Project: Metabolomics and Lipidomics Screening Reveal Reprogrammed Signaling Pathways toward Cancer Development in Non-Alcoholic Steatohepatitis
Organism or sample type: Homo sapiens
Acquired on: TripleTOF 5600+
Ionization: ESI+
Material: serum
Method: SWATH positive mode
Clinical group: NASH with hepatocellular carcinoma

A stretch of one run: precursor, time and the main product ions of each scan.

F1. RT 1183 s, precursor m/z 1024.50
Product m/z;Int. (%)
506.321;11
521.316;9
524.372;11
546.351;27
547.345;17
561.301;9
562.325;100
563.199;15
563.325;27
564.327;15
958.140;13
1000.632;19
1001.400;10
1001.587;19
1002.510;9
1003.635;27
1004.640;24
1006.535;14
1007.855;14
1009.698;13
1010.762;10
1011.528;14
1011.885;10
1013.511;10
1013.645;15
1016.649;10
1017.549;21
1018.617;17
1019.464;10
1021.622;13
1022.456;16
1022.551;17

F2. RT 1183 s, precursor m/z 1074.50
Product m/z;Int. (%)
298.346;14
546.351;20
547.357;12
562.322;100
563.321;25
564.337;14
639.184;9
1051.698;16
1051.954;14
1052.431;14
1053.553;10
1053.755;10
1054.383;12
1054.457;12
1054.643;13
1055.530;13
1055.736;18
1057.288;10
1057.546;30
1057.770;8
1059.645;13
1061.282;8
1061.644;31
1062.658;32
1065.616;10
1066.727;21
1066.875;12
1067.615;23
1067.957;15
1068.661;23
1068.954;15
1069.609;14
1069.709;14
1070.569;21
1070.776;10
1072.537;14

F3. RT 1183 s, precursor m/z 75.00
Product m/z;Int. (%)
50.014;7
51.022;2
53.001;13
53.038;5
55.055;3
56.047;3
57.033;2
57.056;1
58.062;3
58.871;9
59.048;100
60.054;15
60.080;5
61.026;3
61.033;4
65.038;2
69.044;31
70.064;7
72.079;3

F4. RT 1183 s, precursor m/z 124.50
Product m/z;Int. (%)
56.049;9
58.028;5
58.064;67
59.049;53
59.070;12
61.063;9
65.038;66
66.042;8
67.047;5
69.067;4
70.065;5
72.080;12
73.065;19
74.060;5
77.039;11
78.034;6
79.053;11
85.062;7
91.052;8
93.033;12
93.056;10
105.068;5
107.075;7
108.079;7
109.011;8
110.096;6
111.079;9
114.064;5
114.092;15
115.052;5
118.086;100
119.085;10
120.077;5
121.029;38
121.086;6
122.097;12

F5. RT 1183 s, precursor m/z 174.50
Product m/z;Int. (%)
55.055;8
65.038;8
70.069;8
73.063;13
77.038;11
89.060;11
93.063;13
102.092;16
105.071;12
107.051;12
119.049;9
120.077;11
121.029;18
128.065;16
133.098;12
135.044;26
135.098;25
142.079;11
145.067;9
149.022;54
150.028;8
154.071;8
155.087;9
156.079;14
157.084;13
158.096;20
158.152;100
159.156;11
161.100;17
161.129;9
162.120;12
163.048;11
163.120;9
170.098;12
171.146;8
172.164;8

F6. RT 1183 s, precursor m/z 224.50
Product m/z;Int. (%)
57.069;11
73.065;12
81.071;11
91.052;9
93.069;9
105.071;10
111.116;9
119.087;9
121.027;13
129.070;10
131.087;9
133.099;9
145.103;16
147.114;11
149.023;100
149.130;9
150.026;9
159.063;17
161.132;10
173.082;11
177.052;9
177.129;10
181.054;10
203.145;13
205.158;74
206.162;15
209.151;13
210.136;9
211.107;13
213.160;17
214.088;9
217.107;18
218.109;17
219.170;18
220.180;33
222.110;14

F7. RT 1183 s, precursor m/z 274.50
Product m/z;Int. (%)
57.069;5
58.065;1
60.080;1
71.086;2
74.096;8
81.069;1
95.085;1
121.027;4
149.022;100
150.025;10
151.028;1
158.150;1
201.044;2
205.085;7
241.176;1
255.224;1
256.297;3
263.237;1
270.277;1

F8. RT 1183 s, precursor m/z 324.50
Product m/z;Int. (%)
57.070;17
69.070;18
91.054;16
107.050;16
109.100;13
112.897;27
119.084;13
121.101;13
133.102;14
147.081;37
149.025;15
151.103;14
181.087;61
186.222;63
237.150;31
277.214;13
281.249;30
282.251;19
289.260;21
293.216;14
295.227;31
300.354;100
301.141;43
303.305;18
304.301;59
305.251;15
305.301;21
310.312;21
313.273;13
317.118;80
317.216;28
318.116;13
319.218;14
319.265;22
320.294;15
321.242;34

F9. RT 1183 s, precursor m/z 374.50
Product m/z;Int. (%)
133.098;19
135.117;15
149.024;66
163.076;22
201.163;18
259.203;15
266.999;19
301.246;23
311.233;15
313.254;16
315.252;21
317.251;29
319.270;20
329.249;36
331.267;40
332.268;23
335.289;15
337.269;20
343.260;27
347.256;21
349.280;35
350.291;18
351.309;15
355.073;30
355.270;40
357.283;25
358.369;30
361.276;20
363.302;18
366.277;16
368.309;20
369.251;16
369.327;17
371.113;17
371.299;100
372.304;40

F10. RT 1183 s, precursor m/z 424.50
Product m/z;Int. (%)
133.095;34
161.132;36
221.152;29
275.201;28
277.217;38
279.228;39
313.251;29
347.313;57
355.262;30
364.336;28
371.295;71
372.296;38
373.291;35
385.312;41
387.325;65
389.318;49
391.289;42
393.311;32
397.302;28
400.340;30
401.305;74
401.346;37
403.321;67
404.324;32
405.340;41
407.333;37
408.300;47
411.322;51
412.326;51
413.258;44
413.329;44
414.357;41
417.243;31
419.315;76
420.324;30
421.332;100

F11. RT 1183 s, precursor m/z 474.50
Product m/z;Int. (%)
279.232;32
295.225;20
341.017;48
385.291;36
399.335;23
401.324;32
403.323;46
409.308;24
411.327;38
413.340;26
417.341;23
419.315;22
421.335;30
427.322;41
429.095;36
429.335;55
431.347;30
437.331;28
441.326;35
445.122;47
445.336;59
446.338;21
447.346;73
448.354;22
449.360;34
452.371;30
453.345;30
457.236;49
459.307;42
461.326;100
462.329;27
463.339;88
464.346;40
465.355;61
466.365;23
471.336;20

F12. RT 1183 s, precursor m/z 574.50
Product m/z;Int. (%)
104.107;8
133.088;8
177.113;4
279.234;6
291.235;5
501.385;4
503.254;22
504.262;4
519.408;14
520.406;6
550.626;13
551.325;4
551.389;7
551.627;8
552.368;5
555.354;5
556.361;4
557.381;5
559.399;13
559.468;9
560.414;8
560.480;4
561.316;7
561.402;5
561.492;8
562.331;100
563.209;5
563.336;39
564.333;20
565.351;10
567.334;40
568.336;15
569.337;6
570.327;4
571.340;10

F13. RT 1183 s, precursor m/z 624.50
Product m/z;Int. (%)
133.087;9
184.074;6
221.086;9
291.236;6
355.073;25
356.072;9
562.332;14
587.435;6
601.376;7
601.472;6
602.411;7
605.411;7
606.444;7
608.377;6
609.312;6
609.453;9
610.186;43
610.447;6
611.184;21
611.356;100
612.176;18
612.361;46
613.198;9
613.343;31
614.196;8
614.342;6
615.354;6
615.440;25
616.166;6
616.425;8
617.439;36
618.434;16
619.418;7
619.484;28
620.482;9
621.443;11

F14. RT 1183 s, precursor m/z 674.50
Product m/z;Int. (%)
57.032;3
99.079;3
133.085;4
157.122;14
184.073;9
215.162;5
273.206;3
291.231;3
307.264;3
429.086;5
430.091;3
639.465;11
640.467;4
651.403;3
653.427;7
655.384;49
656.379;15
656.492;100
657.380;18
657.498;44
658.391;6
658.493;12
659.426;5
659.503;3
660.404;4
661.430;24
662.371;3
662.434;4
663.423;6
665.395;4
666.430;3
666.468;3
667.340;3
669.385;3
671.429;3

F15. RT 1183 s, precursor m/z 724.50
Product m/z;Int. (%)
133.086;5
184.073;84
185.075;5
562.331;9
666.475;5
680.463;5
682.462;7
683.455;8
700.392;5
700.422;8
701.410;20
701.558;10
702.412;6
702.554;7
703.433;8
703.575;100
704.429;5
704.580;65
705.432;6
705.487;6
705.584;15
706.503;6
706.575;8
708.461;5
709.448;13
711.419;6
716.514;5
717.582;8
719.557;6
720.498;5
721.416;5
721.486;7
721.544;5
722.504;45
724.497;10

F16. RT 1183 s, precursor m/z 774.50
Product m/z;Int. (%)
133.085;12
184.073;100
307.264;13
309.278;12
538.472;13
562.324;16
709.424;14
750.513;15
751.397;12
751.487;18
751.589;14
752.522;12
753.520;15
755.544;14
756.545;91
757.547;30
758.228;33
758.554;29
759.511;14
760.509;15
761.500;23
765.503;16
766.531;75
767.511;31
767.550;40
768.528;50
769.478;12
770.453;17
770.577;15
772.515;15
772.985;15

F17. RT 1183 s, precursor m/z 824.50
Product m/z;Int. (%)
184.072;36
298.355;19
307.265;29
546.353;21
562.322;60
760.485;21
795.021;19
801.015;26
803.517;42
804.027;23
804.534;60
805.536;27
806.572;88
807.582;36
808.568;23
809.572;20
810.562;100
810.682;22
811.467;19
811.561;48
814.507;29
817.036;28
817.482;22
817.537;36
818.513;80
819.523;22
820.579;76
821.600;30
822.529;25
822.742;22

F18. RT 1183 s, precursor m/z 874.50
Product m/z;Int. (%)
307.258;35
309.277;30
562.324;71
577.508;37
599.523;32
603.552;30
664.407;36
783.343;33
818.467;29
851.564;43
852.336;66
853.544;58
853.677;45
854.553;88
855.541;83
856.341;51
856.532;56
858.506;32
859.416;35
859.553;33
860.543;46
861.572;30
862.315;55
863.421;30
863.506;36
864.623;60
865.633;38
866.821;30
867.505;33
868.496;60
868.974;35
869.560;78
870.071;67
870.560;55
871.511;65
871.593;100

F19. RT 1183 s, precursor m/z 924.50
Product m/z;Int. (%)
546.346;32
555.272;44
562.328;100
563.211;27
627.539;39
748.347;26
750.327;30
772.301;25
868.301;33
869.532;27
887.560;33
900.576;53
902.254;24
902.540;27
905.515;36
906.219;24
907.442;51
908.260;26
908.625;32
909.501;38
910.674;36
911.585;24
912.503;32
913.592;65
914.094;56
914.579;36
916.083;24
916.584;27
920.655;24
922.646;52

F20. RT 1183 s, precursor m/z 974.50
Product m/z;Int. (%)
485.325;19
546.348;38
562.325;100
563.217;26
563.330;27
564.325;22
950.550;22
950.715;17
951.612;33
952.477;20
952.639;21
952.677;24
955.987;29
956.537;19
956.658;18
957.076;18
958.118;33
958.611;35
960.132;24
962.155;20
963.485;29
963.582;25
965.541;25
966.639;16
966.703;18
967.613;30
968.714;33
970.521;18
972.661;18

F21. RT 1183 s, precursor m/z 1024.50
Product m/z;Int. (%)
524.370;19
546.352;59
562.327;100
563.331;52
972.568;26
1000.670;29
1001.142;16
1001.660;42
1002.183;40
1002.644;14
1003.270;21
1003.709;18
1005.996;26
1006.468;34
1006.672;34
1007.523;15
1008.663;16
1010.465;20
1010.744;36
1012.623;20
1014.598;24
1015.674;32
1016.597;19
1017.677;16
1018.602;19
1020.533;24
1020.627;20
1021.504;16
1021.616;37
1022.602;36

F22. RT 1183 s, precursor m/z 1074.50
Product m/z;Int. (%)
298.346;16
503.174;17
546.355;30
562.328;100
563.334;32
564.323;18
742.564;17
1024.928;16
1050.893;25
1053.540;28
1053.673;19
1056.407;17
1057.638;19
1058.497;30
1060.616;17
1060.712;21
1061.636;36
1062.687;24
1064.712;26
1066.651;36
1067.669;19
1067.959;29
1068.944;25
1069.742;17
1069.975;21
1070.720;17
1071.649;17
1072.815;31

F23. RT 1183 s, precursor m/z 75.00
Product m/z;Int. (%)
50.014;4
51.024;10
53.002;13
53.040;5
55.055;5
56.051;4
58.028;4
58.067;5
59.049;100
60.047;7
60.084;1
61.034;14
63.028;6
65.039;4
67.054;1
69.043;16
70.064;9
72.079;7
73.064;2

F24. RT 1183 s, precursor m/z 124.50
Product m/z;Int. (%)
55.018;4
55.054;13
58.065;37
59.049;37
59.071;17
60.051;8
65.038;47
68.049;4
69.071;4
72.080;17
73.063;24
74.063;5
77.038;13
79.054;8
81.070;5
91.054;12
92.047;4
93.031;11
93.056;7
94.056;7
103.058;5
106.067;7
107.050;4
107.076;14
108.082;7
109.012;10
109.069;9
114.090;6
118.062;10
118.085;100
119.083;5
120.082;5
121.028;31
121.085;6
122.030;6
122.091;17

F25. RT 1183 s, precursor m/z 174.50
Product m/z;Int. (%)
57.069;11
59.047;9
73.063;12
77.038;9
91.052;8
92.054;8
93.059;9
102.090;10
105.066;12
106.067;9
107.049;9
107.080;11
117.065;11
121.028;10
121.089;8
133.018;8
133.062;8
133.098;7
134.096;7
135.044;21
135.098;19
141.071;9
149.022;51
150.031;13
153.091;9
157.076;12
158.098;14
158.154;100
159.157;19
160.158;10
161.095;9
162.114;10
163.071;9
163.133;12
164.122;8
170.096;9

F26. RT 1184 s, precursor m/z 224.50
Product m/z;Int. (%)
57.070;9
59.049;9
69.071;8
73.065;10
77.037;10
91.054;12
93.069;18
95.085;13
105.069;12
107.083;8
111.117;9
121.029;9
129.070;13
141.001;11
143.081;8
144.085;8
145.098;15
147.114;8
149.023;100
150.023;12
158.023;12
159.066;17
161.095;11
161.135;8
173.080;11
177.054;9
177.128;10
179.103;8
204.143;9
205.157;66
206.163;9
207.172;10
214.092;9
217.106;12
219.166;9
220.180;23

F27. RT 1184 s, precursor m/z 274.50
Product m/z;Int. (%)
57.069;5
58.065;1
60.080;2
71.085;2
74.096;7
81.070;1
95.084;2
109.101;1
121.029;3
121.102;1
133.100;1
149.023;100
150.027;13
151.028;1
201.047;2
205.087;6
251.202;1
256.299;4
270.278;1
270.316;1

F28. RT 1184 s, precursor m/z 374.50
Product m/z;Int. (%)
129.055;23
135.117;19
149.024;100
163.075;33
227.130;23
259.197;20
266.999;18
279.161;20
289.218;18
291.229;18
299.162;22
303.263;22
313.261;28
319.273;33
329.255;36
331.262;57
332.267;19
335.279;19
341.086;18
341.263;21
343.267;32
347.262;28
349.271;48
350.291;20
353.266;27
355.075;38
355.266;42
357.281;34
358.369;30
361.278;24
365.268;21
366.286;23
368.394;19
371.118;26
371.295;91
372.303;36

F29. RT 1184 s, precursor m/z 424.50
Product m/z;Int. (%)
161.129;25
185.117;25
221.151;25
279.231;31
347.311;48
369.302;25
371.288;53
373.293;25
383.298;34
385.316;30
387.321;54
389.336;34
390.346;23
391.301;35
393.301;33
401.295;55
401.340;25
402.307;29
403.325;100
404.326;27
405.238;30
405.330;43
406.271;25
407.333;42
408.348;25
409.295;30
411.326;46
412.319;23
413.334;41
414.310;33
414.359;32
417.242;25
417.308;39
419.314;50
421.331;70
422.337;25

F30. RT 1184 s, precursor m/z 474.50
Product m/z;Int. (%)
133.090;26
279.232;31
295.229;28
341.017;57
385.310;24
387.326;32
401.339;35
403.322;52
409.314;24
411.324;48
413.341;34
417.335;24
419.317;40
427.322;36
429.096;35
429.338;75
431.351;51
433.330;30
437.333;30
439.343;25
441.321;30
443.319;24
445.121;54
445.327;85
447.345;81
448.354;34
449.364;31
451.327;41
452.372;28
455.302;24
457.240;52
459.316;53
461.323;90
463.344;100
464.338;37
465.352;74

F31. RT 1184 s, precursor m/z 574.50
Product m/z;Int. (%)
104.109;7
133.087;8
177.116;4
279.233;8
291.235;7
403.152;4
447.264;4
503.259;23
504.262;5
519.404;21
520.414;7
529.386;4
550.631;17
551.370;14
551.632;8
552.384;5
555.370;6
555.435;4
557.381;5
559.297;4
559.393;11
559.473;12
560.418;5
561.328;8
561.415;5
561.495;8
562.329;100
563.210;6
563.334;41
564.332;20
565.349;10
567.336;63
568.335;20
569.340;12
569.445;5
571.346;12

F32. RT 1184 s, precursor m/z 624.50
Product m/z;Int. (%)
133.085;8
184.072;8
307.260;8
355.067;23
356.071;9
546.343;6
562.323;8
589.445;5
601.392;10
603.344;5
603.407;9
604.415;8
605.432;6
607.367;12
607.465;6
609.416;12
610.180;36
610.417;5
611.178;22
611.354;100
612.185;19
612.357;37
613.191;11
613.345;23
614.371;7
615.427;25
616.174;8
616.439;12
617.432;43
618.438;17
619.490;31
620.436;5
620.502;9
621.398;12
621.482;7
622.432;6

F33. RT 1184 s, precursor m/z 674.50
Product m/z;Int. (%)
57.033;3
99.080;3
133.085;4
157.122;14
184.072;7
215.163;5
429.085;3
562.318;2
639.469;11
640.468;5
652.423;2
652.478;3
653.434;8
654.402;4
655.382;44
656.379;15
656.492;100
657.389;12
657.497;45
658.402;4
658.499;11
659.404;7
659.504;3
660.439;2
661.446;18
662.439;11
663.435;7
664.441;6
665.420;4
666.453;5
667.412;3
669.389;3
671.468;2

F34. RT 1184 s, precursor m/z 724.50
Product m/z;Int. (%)
133.087;5
177.114;7
184.074;84
185.079;5
562.325;8
666.501;5
682.470;12
698.471;5
700.415;14
701.404;23
701.553;11
702.430;11
702.569;6
703.387;6
703.577;100
704.578;45
705.471;7
705.580;14
706.502;7
707.452;5
708.483;9
709.452;7
711.407;8
713.374;5
714.197;5
716.447;5
717.362;6
717.561;7
718.470;5
719.520;5
722.406;5
722.507;36
724.505;6

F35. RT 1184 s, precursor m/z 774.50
Product m/z;Int. (%)
133.085;16
177.112;17
184.073;100
307.263;19
415.269;14
562.323;32
577.484;19
751.580;18
752.503;40
753.450;20
753.500;14
754.539;26
755.488;29
756.551;96
757.511;22
757.552;30
758.219;39
758.406;14
758.564;33
759.219;38
759.509;35
759.993;17
760.546;47
761.190;18
761.806;17
763.142;16
764.565;16
766.529;80
767.525;85
768.510;74
769.559;14
770.469;26
771.522;20
772.525;25

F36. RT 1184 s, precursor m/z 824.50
Product m/z;Int. (%)
184.074;49
298.349;21
307.267;35
562.334;58
577.521;20
795.524;38
801.455;25
801.580;22
802.554;30
803.529;64
804.031;30
804.550;59
805.369;19
805.552;42
806.569;89
807.565;53
808.564;33
809.567;31
810.561;80
811.534;45
812.587;42
813.538;24
814.548;33
815.526;23
815.699;19
816.471;27
816.563;19
817.521;48
818.405;21
818.513;100
819.524;33
820.600;80
821.567;36
822.549;26

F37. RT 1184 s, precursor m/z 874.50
Product m/z;Int. (%)
481.352;29
562.330;68
564.290;24
577.514;37
736.366;27
850.766;31
851.624;38
852.559;47
852.827;26
853.528;48
854.536;38
854.583;83
855.548;28
855.608;45
856.539;43
857.501;26
857.579;34
858.017;37
858.502;37
861.059;31
861.550;46
864.633;65
865.603;52
867.555;25
867.619;25
868.543;25
869.556;100
869.699;27
869.916;27
870.069;88
870.579;43
871.481;36
872.469;25

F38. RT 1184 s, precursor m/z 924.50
Product m/z;Int. (%)
298.350;30
546.340;38
562.314;100
563.327;31
627.539;49
628.540;32
694.371;28
752.331;40
810.290;33
812.287;36
902.055;30
903.537;55
904.516;31
905.564;51
906.939;34
906.990;35
908.621;30
909.626;28
910.615;62
911.496;71
912.502;40
912.623;47
912.996;33
913.605;73
914.092;73
914.595;41
914.930;32
918.777;28
919.335;30
919.520;28
920.649;27
922.012;51
922.668;34

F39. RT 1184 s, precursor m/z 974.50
Product m/z;Int. (%)
298.346;20
546.347;47
547.353;28
562.335;100
563.210;23
563.328;42
692.376;30
694.428;20
902.185;18
950.545;36
950.681;26
951.575;31
952.585;20
952.679;34
953.469;32
953.679;20
955.607;19
956.393;18
957.047;22
957.543;21
957.636;23
958.577;18
959.225;33
960.195;25
961.545;39
962.160;26
964.137;31
966.497;29
966.737;46
967.518;20
968.581;21
970.561;39
970.659;18
971.676;29
972.647;25

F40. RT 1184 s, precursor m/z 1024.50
Product m/z;Int. (%)
546.353;45
559.284;14
562.327;100
563.206;38
563.324;26
942.184;14
962.161;18
974.136;15
1000.677;16
1001.557;22
1002.122;13
1002.622;28
1003.374;22
1003.636;34
1004.532;13
1005.160;18
1006.121;20
1007.636;20
1008.664;16
1009.728;16
1010.621;28
1010.713;18
1012.104;20
1012.602;13
1012.714;18
1013.728;16
1014.630;15
1015.577;22
1018.574;16
1018.643;24
1018.771;16
1019.550;14
1020.718;16
1020.922;18
1022.572;21
1022.664;20
